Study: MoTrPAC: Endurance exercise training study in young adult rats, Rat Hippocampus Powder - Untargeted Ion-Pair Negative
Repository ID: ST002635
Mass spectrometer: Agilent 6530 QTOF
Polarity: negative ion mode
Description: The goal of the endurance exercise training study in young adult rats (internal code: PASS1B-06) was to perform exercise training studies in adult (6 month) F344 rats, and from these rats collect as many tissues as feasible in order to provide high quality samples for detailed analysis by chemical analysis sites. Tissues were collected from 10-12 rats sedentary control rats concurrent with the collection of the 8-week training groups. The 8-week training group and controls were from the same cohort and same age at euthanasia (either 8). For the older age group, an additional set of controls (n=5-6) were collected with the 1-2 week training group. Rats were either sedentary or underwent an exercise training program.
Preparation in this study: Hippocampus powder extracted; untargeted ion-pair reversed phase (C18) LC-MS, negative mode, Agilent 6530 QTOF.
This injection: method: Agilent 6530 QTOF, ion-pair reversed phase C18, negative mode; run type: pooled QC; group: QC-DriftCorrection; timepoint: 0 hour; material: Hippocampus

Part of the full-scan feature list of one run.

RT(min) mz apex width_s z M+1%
2.38 702.294 3.5e3 8 1 50
2.38 518.246 3.4e3 9 - -
2.38 523.157 3.0e3 14 - -
2.38 567.193 2.9e3 5 - -
2.38 583.300 2.8e3 6 - -
2.38 130.088 2.4e3 11 - -
2.38 530.199 2.2e3 7 - -
2.38 555.235 2.2e3 9 - -
2.38 442.262 2.2e3 6 - -
2.38 594.229 2.1e3 11 - -
2.38 720.267 2.0e3 8 1 47
2.38 565.184 2.0e3 7 - -
2.38 683.276 1.9e3 6 - -
2.38 753.330 1.7e3 5 - -
2.38 716.243 1.6e3 7 - -
2.38 574.098 1.5e3 8 - -
2.38 742.396 1.5e3 5 - -
2.38 412.113 1.5e3 12 - -
2.38 569.187 1.5e3 6 - -
2.38 653.201 1.5e3 10 - -
2.38 707.203 1.4e3 9 - -
2.38 535.110 1.4e3 8 - -
2.38 855.371 1.3e3 5 - -
2.38 683.123 1.3e3 9 - -
2.38 736.377 1.3e3 6 - -
2.38 606.269 1.3e3 6 - -
2.38 570.142 1.2e3 9 - -
2.38 325.986 1.1e3 9 - -
2.38 423.082 9.8e2 7 - -
2.40 478.143 4.2e3 13 - -
2.40 441.154 3.4e3 12 1 26
2.40 558.164 2.6e3 8 - -
2.40 365.169 2.2e3 11 - -
2.40 543.199 2.2e3 9 - -
2.40 134.048 1.9e3 11 - -
2.40 623.132 1.8e3 16 - -
2.40 601.268 1.8e3 5 - -
2.40 487.090 1.6e3 11 - -
2.40 564.181 1.6e3 7 - -
2.40 694.204 1.5e3 18 - -
2.40 796.245 1.5e3 7 - -
2.40 682.255 1.3e3 9 - -
2.40 588.063 1.3e3 12 - -
2.40 640.167 1.1e3 5 - -
2.40 637.235 1.1e3 7 - -
2.41 402.159 3.5e3 10 - -
2.41 430.076 3.3e3 11 - -
2.41 472.125 3.2e3 10 - -
2.41 560.148 1.9e3 13 - -
2.41 432.074 1.8e3 8 - -
2.41 99.926 1.6e3 36 - -
2.41 647.184 1.5e3 13 - -
2.41 110.025 1.5e3 11 - -
2.41 713.228 1.4e3 7 - -
2.41 705.127 1.4e3 17 - -
2.41 801.159 1.1e3 9 - -
2.41 701.186 1.1e3 10 - -
2.41 725.174 1.0e3 10 - -
2.41 594.083 9.8e2 12 - -
2.41 588.210 9.4e2 5 - -
2.43 554.127 2.9e3 15 - -
2.43 512.080 2.7e3 12 - -
2.43 130.945 2.6e3 35 - -
2.43 662.188 2.4e3 11 - -
2.43 360.998 2.2e3 11 - -
2.43 699.113 1.4e3 6 - -
2.43 523.056 1.2e3 12 - -
2.43 656.169 9.8e2 9 - -
2.45 509.114 3.1e3 15 - -
2.45 359.003 2.9e3 16 - -
2.45 576.110 2.8e3 15 - -
2.45 631.220 2.6e3 12 - -
2.45 543.052 2.3e3 11 - -
2.45 423.035 1.9e3 12 - -
2.45 572.101 1.9e3 14 - -
2.45 325.065 1.8e3 9 - -
2.45 494.107 1.7e3 14 - -
2.45 605.159 1.7e3 22 - -
2.45 132.924 1.6e3 12 - -
2.45 692.059 1.5e3 6 - -
2.45 591.118 1.4e3 12 - -
2.45 514.077 1.3e3 10 - -
2.45 696.127 1.1e3 5 - -
2.45 717.087 1.0e3 9 - -
2.46 452.083 2.0e3 31 - -
2.46 534.074 1.5e3 9 - -
2.46 658.116 1.4e3 5 - -
2.46 529.174 1.3e3 5 - -
2.46 470.055 1.3e3 28 - -
2.46 446.065 1.2e3 18 - -
2.46 565.033 1.1e3 8 - -
2.46 288.076 1.1e3 26 - -
2.48 634.061 1.5e3 12 - -
2.48 612.043 1.2e3 6 - -
2.50 441.007 2.2e3 18 - -
2.50 610.061 1.6e3 10 - -
2.50 523.008 1.3e3 14 - -
2.50 516.993 1.2e3 8 - -
2.51 505.035 2.0e3 13 - -
2.51 217.004 1.9e3 5 - -
2.51 401.052 1.8e3 16 - -
2.51 483.054 1.1e3 12 - -
2.53 656.952 1.1e3 26 - -
2.53 734.052 9.3e2 8 - -
2.55 692.070 1.1e3 4 - -
2.55 574.946 1.1e3 7 - -
2.55 374.994 9.7e2 21 - -
2.56 640.966 1.1e3 18 - -
2.56 143.992 9.4e2 13 - -
2.58 556.971 2.3e3 25 - -
2.60 158.939 3.1e3 19 - -
2.60 474.968 1.9e3 17 - -
2.60 574.954 1.4e3 7 - -
2.60 381.009 1.2e3 18 - -
2.61 620.997 1.4e3 15 - -
2.61 780.947 1.1e3 7 - -
2.61 734.924 1.0e3 10 - -
2.61 714.956 1.0e3 20 - -
2.63 638.971 2.4e3 17 - -
2.63 480.986 2.2e3 18 - -
2.63 558.967 1.3e3 24 - -
2.63 720.977 1.2e3 13 - -
2.63 598.957 1.2e3 19 - -
2.63 756.941 1.1e3 10 - -
2.63 632.954 1.0e3 18 - -
2.63 299.007 1.0e3 20 - -
2.65 463.012 1.9e3 19 - -
2.65 545.014 1.6e3 13 - -
2.65 644.992 1.1e3 16 - -
2.66 562.987 1.3e3 23 - -
2.68 482.981 9.9e2 16 - -
2.70 580.983 1.4e3 21 - -
2.70 616.917 1.0e3 17 - -
2.70 732.928 1.0e3 21 - -
2.70 576.937 9.5e2 18 - -
2.71 216.854 2.5e3 36 - -
2.75 498.982 1.1e3 20 - -
2.75 738.940 9.8e2 12 - -
2.83 1037.931 4.0e3 109 - -
2.98 129.061 1.3e3 5 - -
3.09 234.975 1.1e3 20 - -
3.14 558.963 1.1e3 14 - -
3.16 598.952 1.0e3 6 - -
3.19 392.965 9.5e2 9 - -
3.21 422.997 1.2e3 13 - -
3.23 680.955 1.0e3 12 - -
3.23 658.942 9.3e2 16 - -
3.24 638.969 1.2e3 20 - -
3.24 463.012 1.0e3 29 - -
3.26 598.958 1.2e3 11 - -
3.26 498.983 1.2e3 28 - -
3.29 474.967 1.2e3 22 - -
3.34 159.939 1.1e3 7 - -
3.36 158.939 3.4e3 33 - -
3.46 217.003 2.6e3 4 - -
3.48 516.955 1.4e3 22 - -
3.49 234.977 9.7e2 11 - -
3.49 529.922 9.4e2 19 - -
3.54 535.155 1.9e3 4 - -
3.54 1079.941 1.0e3 27 - -
3.56 436.109 2.3e3 7 - -
3.56 267.074 1.6e3 12 - -
3.61 346.014 1.0e3 6 - -
3.63 227.961 4.1e3 17 - -
3.63 100.934 3.7e3 18 - -
3.63 349.019 1.5e3 19 - -
3.64 181.976 1.8e3 9 - -
3.64 202.983 1.3e3 4 - -
3.68 184.972 4.0e3 16 - -
3.68 133.924 1.5e3 14 - -
3.68 185.972 9.9e2 18 - -
3.69 165.960 1.3e3 14 - -
3.71 98.025 1.6e3 11 - -
3.73 128.036 4.3e3 9 - -
3.73 478.099 1.4e3 12 - -
3.73 293.100 9.9e2 7 - -
3.81 243.977 1.4e3 19 - -
3.81 337.063 1.4e3 21 - -
3.84 500.082 9.7e2 20 - -
3.88 516.048 1.3e3 15 - -
3.89 678.064 1.1e3 17 - -
3.89 371.001 9.6e2 10 - -
3.94 700.046 1.4e3 17 - -
3.96 515.045 1.3e3 22 - -
3.98 722.028 1.1e3 15 - -
3.98 537.027 1.0e3 17 - -
3.98 540.035 9.7e2 15 - -
3.99 353.029 2.0e3 24 - -
3.99 359.044 1.1e3 7 - -
3.99 718.020 1.0e3 12 - -
3.99 909.034 9.7e2 13 1 79
4.01 346.011 1.3e3 8 - -
4.01 522.064 1.2e3 16 - -
4.03 1079.942 1.3e3 19 - -
4.06 315.081 1.6e3 16 - -
4.06 721.023 1.0e3 16 - -
4.08 429.138 1.9e3 11 - -
4.08 538.033 9.4e2 9 - -
4.09 707.065 1.1e3 13 - -
4.14 158.939 1.9e3 7 - -
4.14 216.853 1.1e3 11 - -
4.21 442.068 1.1e3 16 - -
4.23 741.126 1.1e3 7 - -
4.26 436.052 3.5e3 10 - -
4.26 318.987 1.2e3 11 - -
4.26 144.978 1.2e3 6 - -
4.26 643.981 1.1e3 11 - -
4.26 113.927 1.1e3 8 - -
4.28 125.966 3.6e3 9 - -
4.28 133.924 1.2e3 5 - -
4.29 100.934 3.5e3 8 - -
4.29 320.986 1.5e3 8 - -
4.31 622.002 1.4e3 13 - -
4.33 955.971 4.2e3 6 - -
4.33 983.000 4.0e3 4 - -
4.33 1122.959 2.5e3 7 - -
4.33 303.014 1.3e3 11 - -
4.33 1024.973 9.7e2 6 - -
4.33 229.960 9.5e2 10 - -
4.34 472.998 1.5e3 15 1 34
4.34 165.005 1.0e3 14 - -
4.42 365.136 1.4e3 14 - -
4.47 498.173 1.8e3 9 - -
4.61 216.854 2.0e3 7 - -
4.62 199.852 1.7e3 19 - -
4.64 442.084 9.4e2 9 - -
4.66 246.075 1.5e3 5 - -
4.66 427.119 1.3e3 6 - -
4.66 164.073 1.2e3 9 - -
4.67 351.132 1.1e3 5 - -
4.67 1040.036 9.9e2 22 - -
4.74 498.021 9.6e2 11 - -
4.81 102.976 2.1e3 30 - -
4.82 601.041 9.8e2 12 - -
4.84 975.207 3.1e3 11 1 34
4.84 652.179 1.4e3 15 1 47
4.84 634.154 1.3e3 12 - -
4.86 620.137 1.3e3 17 - -
4.86 234.977 1.1e3 11 - -
4.87 627.017 1.5e3 12 - -
4.87 657.943 1.0e3 16 1 65
4.89 569.103 3.7e3 14 1 22
4.89 997.188 1.5e3 11 1 46
4.89 603.041 1.1e3 16 - -
4.91 645.089 2.0e3 20 - -
4.91 141.017 1.5e3 27 - -
4.91 660.051 1.0e3 16 - -
4.96 130.945 2.2e3 41 - -
4.97 118.925 1.7e3 25 - -
4.97 117.929 9.6e2 10 - -
4.99 511.951 1.1e3 7 - -
5.02 201.958 1.2e3 30 - -
5.09 529.926 1.2e3 34 - -
5.11 134.895 1.6e3 7 - -
5.12 425.080 9.9e2 10 - -
5.16 557.987 1.4e3 15 - -
5.17 216.855 1.2e3 13 - -
5.19 543.020 1.3e3 15 - -
5.19 933.160 1.0e3 14 - -
5.19 913.095 9.9e2 11 - -
5.21 891.113 3.0e3 9 1 27
5.24 544.980 2.2e3 14 - -
5.24 467.035 1.6e3 11 - -
5.26 217.004 1.3e3 45 - -
5.26 566.957 1.0e3 10 - -
5.26 159.940 9.7e2 57 - -
5.27 558.994 9.9e2 10 - -
5.36 333.059 2.3e3 8 - -
5.36 132.923 9.5e2 6 - -
5.37 779.121 9.7e2 6 - -
5.37 491.079 9.4e2 4 - -
5.39 135.031 4.0e3 7 - -
5.44 241.012 1.3e3 7 - -
5.47 210.044 1.0e3 11 - -
5.51 435.958 4.0e3 8 - -
5.51 165.041 9.6e2 7 - -
5.52 595.938 1.9e3 5 - -
5.52 517.977 1.7e3 6 - -
5.54 547.084 4.3e3 5 1 21
5.54 569.066 2.2e3 4 - -
5.54 499.966 2.0e3 6 - -
5.54 469.036 1.8e3 6 - -
5.54 417.948 1.7e3 11 - -
5.54 599.995 1.2e3 5 - -
5.54 843.111 1.2e3 4 - -
5.56 465.065 3.4e3 5 1 22
5.56 498.967 1.2e3 6 - -
5.59 449.070 2.4e3 7 - -
5.59 189.004 2.3e3 14 - -
5.59 471.052 1.0e3 6 - -
5.61 596.944 2.5e3 12 1 40
5.61 628.882 1.5e3 8 - -
5.61 117.019 1.3e3 8 - -
5.61 444.091 9.4e2 10 - -
5.62 630.896 1.3e3 11 - -
5.64 401.953 1.4e3 12 - -
5.64 794.960 1.2e3 8 - -
5.64 828.914 1.2e3 4 - -
5.66 648.199 3.0e3 7 - -
5.66 895.979 1.1e3 6 1 69
5.67 111.009 9.8e2 8 - -
5.69 266.089 4.4e3 8 - -
5.69 115.004 1.6e3 8 - -
5.69 135.030 1.6e3 7 - -
5.69 721.962 1.4e3 9 1 37
5.69 647.136 1.3e3 8 - -
5.69 381.032 1.1e3 10 - -
5.69 327.114 1.1e3 4 - -
5.69 815.040 9.4e2 7 - -
5.71 129.020 3.4e3 17 - -
5.71 87.009 2.2e3 6 - -
5.71 645.121 2.0e3 11 - -
5.71 112.989 1.9e3 11 - -
5.71 1109.308 1.4e3 7 1 46
5.71 59.014 1.4e3 9 - -
5.71 538.019 1.1e3 8 1 53
5.72 738.202 3.0e3 6 1 25
5.72 326.111 2.8e3 7 - -
5.72 142.999 2.3e3 10 - -
5.72 99.009 2.0e3 9 - -
5.72 174.017 1.6e3 10 - -
5.72 699.035 1.3e3 12 - -
5.72 668.100 1.0e3 6 - -
5.74 516.007 2.6e3 5 1 34
5.74 462.034 1.9e3 9 - -
5.74 422.927 1.8e3 16 1 31
5.74 584.106 1.1e3 6 1 54
5.74 689.017 1.0e3 7 - -
5.74 471.103 1.0e3 14 - -
5.74 766.003 9.6e2 8 - -
5.76 690.022 1.6e3 8 - -
5.76 471.106 1.3e3 8 - -
5.76 496.028 1.1e3 9 - -
5.77 607.965 1.1e3 6 - -
5.82 423.039 9.7e2 4 - -
5.84 196.028 1.3e3 9 - -
5.86 1023.978 2.5e3 8 1 26
5.86 540.118 1.6e3 5 - -
5.86 441.048 9.8e2 5 - -
5.87 147.030 4.0e3 9 - -
5.87 505.135 1.3e3 4 - -
5.87 863.152 1.2e3 4 - -
5.87 57.035 1.1e3 15 - -
5.89 87.009 2.8e3 10 - -
5.89 522.108 2.3e3 4 - -
5.89 102.976 2.2e3 5 - -
5.89 576.132 1.8e3 4 - -
5.89 1135.335 1.7e3 9 1 64
5.89 966.002 1.6e3 9 1 27
5.89 535.026 1.5e3 5 - -
5.89 437.068 1.1e3 5 - -
5.89 421.073 1.0e3 4 - -
5.91 429.059 3.0e3 6 1 19
5.92 343.022 1.5e3 4 - -
5.92 526.035 1.5e3 3 1 47
5.92 401.057 1.2e3 8 - -
5.92 1112.018 1.2e3 9 - -
5.94 722.988 4.0e3 5 - -
5.94 504.052 3.5e3 3 - -
5.94 1017.967 1.4e3 9 - -
5.94 602.029 1.3e3 4 - -
5.94 828.750 1.1e3 8 - -
5.96 680.045 4.7e3 6 1 26
5.96 541.789 3.6e3 4 - -
5.96 684.832 3.3e3 5 - -
5.96 790.654 2.0e3 5 - -
5.96 820.967 2.0e3 4 - -
5.96 414.859 1.9e3 5 - -
5.96 443.812 1.9e3 5 - -
5.96 778.022 1.7e3 4 - -
5.96 444.820 1.5e3 4 - -
5.96 608.836 1.3e3 6 - -
5.96 544.797 9.7e2 7 - -
5.97 526.825 4.5e3 13 - -
5.97 624.801 4.1e3 13 - -
5.97 888.632 3.1e3 5 - -
5.97 512.835 1.8e3 4 - -
5.97 610.812 1.3e3 4 3 122
5.97 196.951 1.1e3 6 - -
5.97 708.793 1.1e3 4 - -
5.97 635.771 1.0e3 4 - -
5.97 722.777 9.7e2 6 - -
5.99 716.139 3.2e3 4 - -
5.99 706.813 1.1e3 5 - -
6.00 510.858 2.9e3 5 - -
6.00 618.163 2.9e3 4 - -
6.00 428.849 2.5e3 8 - -
6.00 836.097 1.7e3 5 - -
6.00 688.072 1.3e3 4 - -
6.00 388.065 1.3e3 9 - -
6.00 934.076 1.2e3 4 - -
6.02 842.737 4.0e3 9 - -
6.02 412.883 3.5e3 8 - -
6.02 762.730 1.1e3 9 - -
6.02 216.928 9.4e2 9 - -
6.04 314.906 2.7e3 11 - -
6.04 728.794 1.6e3 10 - -
6.04 956.677 1.1e3 10 - -
6.05 630.818 4.5e3 9 - -
6.05 646.784 2.9e3 11 - -
